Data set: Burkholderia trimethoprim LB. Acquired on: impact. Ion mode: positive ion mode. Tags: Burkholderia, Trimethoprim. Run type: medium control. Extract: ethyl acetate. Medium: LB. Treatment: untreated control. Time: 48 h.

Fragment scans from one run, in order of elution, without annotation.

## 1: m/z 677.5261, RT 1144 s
677.5326: 100, 340.3569: 23, 322.2414: 5, 321.2395: 18

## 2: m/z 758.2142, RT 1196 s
758.2197: 84, 503.1069: 20, 429.0879: 14, 415.0372: 19, 360.0287: 12, 359.0279: 46, 355.0699: 32, 344.9764: 15, 342.0188: 16, 341.0177: 54, 326.9653: 20, 300.0615: 17, 299.0613: 68, 285.0095: 15, 283.0489: 14, 282.0522: 22, 281.0506: 100, 266.9987: 17, 239.0948: 30, 225.0426: 32, 222.0847: 11, 221.0840: 63, 207.0323: 30, 167.0552: 11, 149.0446: 69, 148.0655: 9, 147.0655: 76, 73.0470: 62

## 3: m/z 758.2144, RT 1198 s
758.2211: 81, 503.1071: 19, 429.0886: 16, 415.0368: 21, 360.0297: 12, 359.0293: 41, 355.0703: 28, 344.9768: 15, 342.0184: 15, 341.0182: 51, 326.9655: 16, 300.0623: 17, 299.0618: 81, 285.0101: 13, 283.0496: 11, 282.0518: 24, 281.0512: 100, 266.9989: 16, 239.0950: 28, 225.0432: 33, 222.0847: 12, 221.0844: 58, 207.0322: 27, 167.0558: 10, 149.0448: 64, 148.0668: 10, 147.0655: 76, 73.0472: 63

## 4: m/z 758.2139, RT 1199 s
758.2202: 89, 503.1069: 22, 429.0875: 16, 415.0373: 17, 360.0286: 11, 359.0282: 44, 355.0697: 31, 344.9774: 14, 342.0189: 14, 341.0174: 53, 326.9654: 17, 300.0627: 15, 299.0612: 73, 285.0091: 12, 283.0488: 13, 282.0516: 23, 281.0507: 100, 266.9982: 16, 239.0949: 28, 225.0427: 33, 222.0850: 12, 221.0840: 62, 207.0318: 29, 167.0552: 10, 149.0446: 62, 148.0662: 11, 147.0654: 76, 73.0470: 61

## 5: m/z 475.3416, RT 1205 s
475.3446: 80, 305.1412: 8, 284.0869: 5, 283.0840: 12, 267.0888: 19, 265.0716: 14, 250.0791: 8, 249.0788: 27, 227.0222: 14, 211.0275: 22, 209.0110: 24, 207.0310: 7, 194.0170: 18, 193.0163: 100, 182.9593: 7, 168.9443: 5, 166.9649: 11, 152.9486: 10, 150.9692: 20, 136.9539: 14

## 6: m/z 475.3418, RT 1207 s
475.3452: 87, 305.1413: 8, 283.0836: 14, 268.0917: 6, 267.0896: 23, 265.0731: 14, 250.0809: 6, 249.0789: 32, 229.0375: 4, 227.0210: 12, 225.0062: 5, 212.0277: 5, 211.0269: 22, 209.0108: 25, 207.0320: 10, 200.9689: 4, 195.0140: 6, 194.0163: 19, 193.0161: 100, 182.9585: 10, 168.9428: 7, 166.9643: 16, 152.9486: 15, 150.9696: 24, 136.9537: 13

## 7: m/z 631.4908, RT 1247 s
631.4952: 6, 588.4402: 6, 587.4410: 35, 586.4371: 92, 531.3799: 8, 530.3754: 22, 476.3219: 3, 475.3165: 27, 474.3128: 100, 419.2538: 10, 418.2507: 34, 362.1870: 5

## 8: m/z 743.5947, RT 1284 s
743.5981: 100, 101.0710: 5

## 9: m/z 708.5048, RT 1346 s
708.5103: 100, 665.4614: 5, 664.4575: 30, 663.4531: 66, 608.3953: 5, 607.3929: 14, 552.3325: 20, 551.3288: 55, 497.2731: 6, 496.2698: 34, 495.2664: 100, 440.2078: 7, 439.2030: 31, 383.1404: 5, 363.1716: 2

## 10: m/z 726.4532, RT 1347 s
687.4417: 10, 686.4380: 51, 685.4347: 100, 664.4591: 3

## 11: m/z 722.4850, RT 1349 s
686.4355: 20, 685.4337: 88, 665.4598: 11, 664.4555: 45, 663.4513: 100, 607.3904: 10, 552.3333: 12, 551.3288: 35, 496.2691: 20, 495.2658: 82, 440.2064: 6, 439.2029: 25, 383.1411: 5

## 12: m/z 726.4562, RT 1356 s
687.4407: 11, 686.4378: 47, 685.4351: 100, 664.4537: 1, 496.2722: 1

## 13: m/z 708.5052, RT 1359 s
708.5111: 82, 665.4607: 5, 664.4568: 25, 663.4528: 60, 608.3952: 4, 607.3912: 12, 553.3347: 3, 552.3320: 17, 551.3287: 44, 497.2726: 5, 496.2693: 33, 495.2656: 100, 440.2071: 7, 439.2026: 28, 383.1398: 4, 363.1721: 2, 89.0606: 1

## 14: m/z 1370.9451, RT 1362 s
710.5197: 11, 709.5150: 49, 708.5123: 100, 665.4608: 6, 664.4582: 28, 663.4535: 59, 608.3947: 5, 607.3922: 9

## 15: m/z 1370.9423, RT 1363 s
1370.9551: 5, 710.5177: 10, 709.5137: 43, 708.5108: 100, 665.4632: 4, 664.4575: 26, 663.4535: 55, 608.3964: 3, 607.3912: 9

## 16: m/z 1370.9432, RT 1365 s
1370.9556: 5, 710.5184: 9, 709.5135: 43, 708.5110: 100, 665.4586: 5, 664.4566: 23, 663.4537: 52, 608.3931: 5, 607.3905: 7

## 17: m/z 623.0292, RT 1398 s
623.0331: 100, 558.0162: 30, 540.0065: 73, 477.9888: 25, 455.9868: 28, 415.9727: 23, 413.9767: 26, 393.9692: 54, 331.9557: 28
